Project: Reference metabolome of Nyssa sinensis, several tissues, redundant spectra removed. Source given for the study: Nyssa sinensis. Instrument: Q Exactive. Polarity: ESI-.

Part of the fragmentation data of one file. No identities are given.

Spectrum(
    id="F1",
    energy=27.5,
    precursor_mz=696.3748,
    ms2=[(61.9883, 100)]
)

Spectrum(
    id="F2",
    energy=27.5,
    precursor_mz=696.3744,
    ms2=[(61.9883, 100)]
)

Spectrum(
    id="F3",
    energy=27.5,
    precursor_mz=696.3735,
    ms2=[(61.9883, 100)]
)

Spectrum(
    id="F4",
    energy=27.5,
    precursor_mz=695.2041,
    ms2=[(85.0294, 6), (191.0560, 100), (192.0594, 4), (353.0871, 14)]
)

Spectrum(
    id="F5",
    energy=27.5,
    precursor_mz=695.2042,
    ms2=[(85.0295, 6), (191.0560, 100), (192.0596, 4), (353.0875, 16)]
)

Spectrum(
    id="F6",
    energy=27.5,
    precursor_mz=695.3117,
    ms2=[(59.0138, 100), (61.9883, 16), (78.9590, 15), (695.3093, 52)]
)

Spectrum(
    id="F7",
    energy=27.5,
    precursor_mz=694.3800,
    ms2=[(61.9883, 100)]
)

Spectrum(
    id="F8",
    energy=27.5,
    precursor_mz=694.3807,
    ms2=[(61.9883, 100), (307.1909, 3)]
)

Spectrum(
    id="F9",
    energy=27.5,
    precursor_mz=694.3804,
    ms2=[(61.9883, 100)]
)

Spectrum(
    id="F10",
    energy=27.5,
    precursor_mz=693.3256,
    ms2=[(53.9594, 4), (59.0138, 29), (61.9883, 9), (78.9590, 7), (90.8669, 3), (101.0247, 4), (188.8979, 4), (191.0567, 6), (209.1181, 71), (210.1213, 5), (211.1339, 100), (227.1287, 20), (235.0821, 6), (253.0942, 10), (295.2282, 9), (337.9996, 4), (447.2205, 18), (471.3479, 90), (472.3496, 14), (620.1277, 4), (693.3270, 21)]
)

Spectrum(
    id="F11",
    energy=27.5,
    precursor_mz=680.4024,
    ms2=[(61.9883, 100)]
)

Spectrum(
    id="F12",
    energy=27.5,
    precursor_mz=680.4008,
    ms2=[(61.9883, 100)]
)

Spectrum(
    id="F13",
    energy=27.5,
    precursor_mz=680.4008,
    ms2=[(61.9883, 100)]
)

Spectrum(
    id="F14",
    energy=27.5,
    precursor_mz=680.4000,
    ms2=[(61.9883, 100)]
)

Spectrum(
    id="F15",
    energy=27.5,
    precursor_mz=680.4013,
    ms2=[(61.9883, 100)]
)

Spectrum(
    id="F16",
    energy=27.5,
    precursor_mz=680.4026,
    ms2=[(61.9883, 100)]
)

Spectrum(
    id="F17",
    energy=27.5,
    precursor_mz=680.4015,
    ms2=[(61.9883, 100)]
)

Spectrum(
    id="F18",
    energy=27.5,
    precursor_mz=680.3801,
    ms2=[(61.9883, 100)]
)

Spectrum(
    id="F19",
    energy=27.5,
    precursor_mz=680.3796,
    ms2=[(61.9883, 100)]
)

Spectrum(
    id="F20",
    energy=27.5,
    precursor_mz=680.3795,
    ms2=[(61.9883, 100)]
)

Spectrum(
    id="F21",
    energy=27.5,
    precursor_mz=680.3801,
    ms2=[(61.9883, 100)]
)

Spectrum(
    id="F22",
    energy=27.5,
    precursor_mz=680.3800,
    ms2=[(61.9883, 100)]
)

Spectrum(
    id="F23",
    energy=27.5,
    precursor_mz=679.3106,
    ms2=[(59.0137, 6), (61.9883, 100), (85.0294, 4), (93.0346, 3), (135.0453, 8), (161.0246, 4), (173.0461, 4), (191.0562, 37), (192.0591, 6), (197.1182, 45), (209.1184, 58), (210.1228, 6), (227.1287, 15), (253.0930, 4), (433.2075, 4), (445.2052, 5), (618.4673, 4), (679.3099, 16)]
)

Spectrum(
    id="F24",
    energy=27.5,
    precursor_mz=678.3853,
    ms2=[(61.9883, 100)]
)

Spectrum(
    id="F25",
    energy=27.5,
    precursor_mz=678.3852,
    ms2=[(61.9883, 100)]
)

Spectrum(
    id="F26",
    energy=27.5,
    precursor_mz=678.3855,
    ms2=[(61.9883, 100)]
)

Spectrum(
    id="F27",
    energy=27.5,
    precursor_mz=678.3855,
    ms2=[(61.9883, 100)]
)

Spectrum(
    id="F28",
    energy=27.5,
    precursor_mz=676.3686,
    ms2=[(61.9883, 100), (78.9591, 10), (152.9959, 5), (209.1187, 4), (644.3646, 5)]
)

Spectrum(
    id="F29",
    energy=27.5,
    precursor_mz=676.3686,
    ms2=[(61.9883, 100), (78.9591, 6), (152.9959, 4)]
)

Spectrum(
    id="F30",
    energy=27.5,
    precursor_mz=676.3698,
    ms2=[(61.9883, 100)]
)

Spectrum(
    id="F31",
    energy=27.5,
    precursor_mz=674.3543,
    ms2=[(61.9883, 100)]
)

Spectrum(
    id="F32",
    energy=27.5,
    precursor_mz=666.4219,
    ms2=[(61.9883, 100)]
)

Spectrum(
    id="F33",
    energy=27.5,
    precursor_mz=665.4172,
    ms2=[(61.9881, 5), (78.9590, 6), (122.9756, 2), (152.9951, 2), (188.0352, 3), (212.0720, 3), (218.0459, 2), (226.0378, 7), (240.0551, 3), (241.0616, 4), (254.0698, 3), (255.0777, 7), (255.2324, 3), (267.0421, 10), (267.0751, 8), (267.1139, 5), (281.0558, 4), (282.0636, 8), (283.0717, 5), (283.1083, 4), (295.0722, 19), (309.0877, 5), (310.0951, 3), (311.1042, 17), (315.0984, 5), (337.0830, 5), (633.3885, 4), (665.4168, 100)]
)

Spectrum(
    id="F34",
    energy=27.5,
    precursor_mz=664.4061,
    ms2=[(61.9883, 100)]
)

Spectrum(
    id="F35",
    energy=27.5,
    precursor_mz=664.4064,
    ms2=[(61.9883, 100)]
)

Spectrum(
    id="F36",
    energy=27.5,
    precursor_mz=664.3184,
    ms2=[(61.9883, 100)]
)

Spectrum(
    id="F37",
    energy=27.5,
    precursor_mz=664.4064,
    ms2=[(61.9883, 100)]
)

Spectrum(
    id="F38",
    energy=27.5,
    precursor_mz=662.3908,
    ms2=[(61.9883, 100)]
)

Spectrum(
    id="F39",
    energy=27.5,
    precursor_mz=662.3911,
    ms2=[(61.9883, 100)]
)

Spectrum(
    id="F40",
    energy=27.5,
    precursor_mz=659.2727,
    ms2=[(59.0137, 4), (61.9883, 3), (71.0139, 4), (83.0502, 4), (85.0294, 7), (93.0346, 4), (133.0295, 4), (135.0453, 37), (161.0243, 22), (173.0452, 3), (179.0349, 26), (191.0560, 100), (192.0597, 4), (209.1182, 41), (210.1217, 19), (211.1349, 36), (212.1375, 22), (213.1394, 8), (227.1291, 6), (228.1311, 3), (253.0910, 4), (271.1187, 3), (305.1754, 11), (307.0819, 5), (323.1864, 13), (353.0874, 13), (479.2287, 6), (497.2393, 10)]
)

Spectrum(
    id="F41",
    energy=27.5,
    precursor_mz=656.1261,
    ms2=[(59.0138, 12), (61.9883, 84), (71.0138, 4), (78.9592, 10), (93.0344, 4), (119.0502, 4), (145.0295, 9), (151.0037, 5), (161.0243, 3), (191.0560, 15), (227.0348, 22), (229.0502, 6), (255.0297, 39), (256.0358, 5), (257.0452, 6), (284.0325, 52), (285.0402, 66), (286.0440, 3), (475.2705, 5), (476.2747, 4), (593.1299, 100), (594.1331, 14)]
)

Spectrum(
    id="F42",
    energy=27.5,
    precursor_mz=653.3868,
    ms2=[(61.9883, 100)]
)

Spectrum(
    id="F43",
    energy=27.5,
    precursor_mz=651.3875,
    ms2=[(61.9883, 4), (78.9590, 100), (96.9697, 8), (152.9958, 63), (209.1181, 31), (227.1288, 7), (255.2327, 99), (256.2361, 9), (363.1211, 9), (391.2252, 26), (392.2295, 3), (395.1479, 6), (409.2357, 13), (619.3608, 53), (620.3646, 10), (651.3878, 19)]
)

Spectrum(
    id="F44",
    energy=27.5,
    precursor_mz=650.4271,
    ms2=[(61.9883, 100)]
)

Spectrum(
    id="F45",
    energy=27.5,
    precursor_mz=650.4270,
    ms2=[(61.9883, 100)]
)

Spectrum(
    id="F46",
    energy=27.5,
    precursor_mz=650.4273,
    ms2=[(61.9883, 100)]
)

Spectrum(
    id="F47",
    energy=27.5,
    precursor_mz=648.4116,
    ms2=[(61.9883, 100)]
)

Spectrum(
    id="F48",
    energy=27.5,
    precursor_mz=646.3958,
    ms2=[(61.9883, 100)]
)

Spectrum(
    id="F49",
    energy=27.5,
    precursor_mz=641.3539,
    ms2=[(183.1388, 6), (211.1338, 100), (212.1369, 4), (253.0926, 4), (447.2225, 4)]
)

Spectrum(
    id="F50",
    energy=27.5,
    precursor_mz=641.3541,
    ms2=[(183.1389, 7), (211.1338, 100), (212.1371, 5), (253.0929, 4), (447.2229, 4)]
)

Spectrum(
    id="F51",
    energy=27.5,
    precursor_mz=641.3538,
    ms2=[(183.1389, 6), (211.1338, 100), (212.1372, 5), (253.0928, 4), (447.2235, 4)]
)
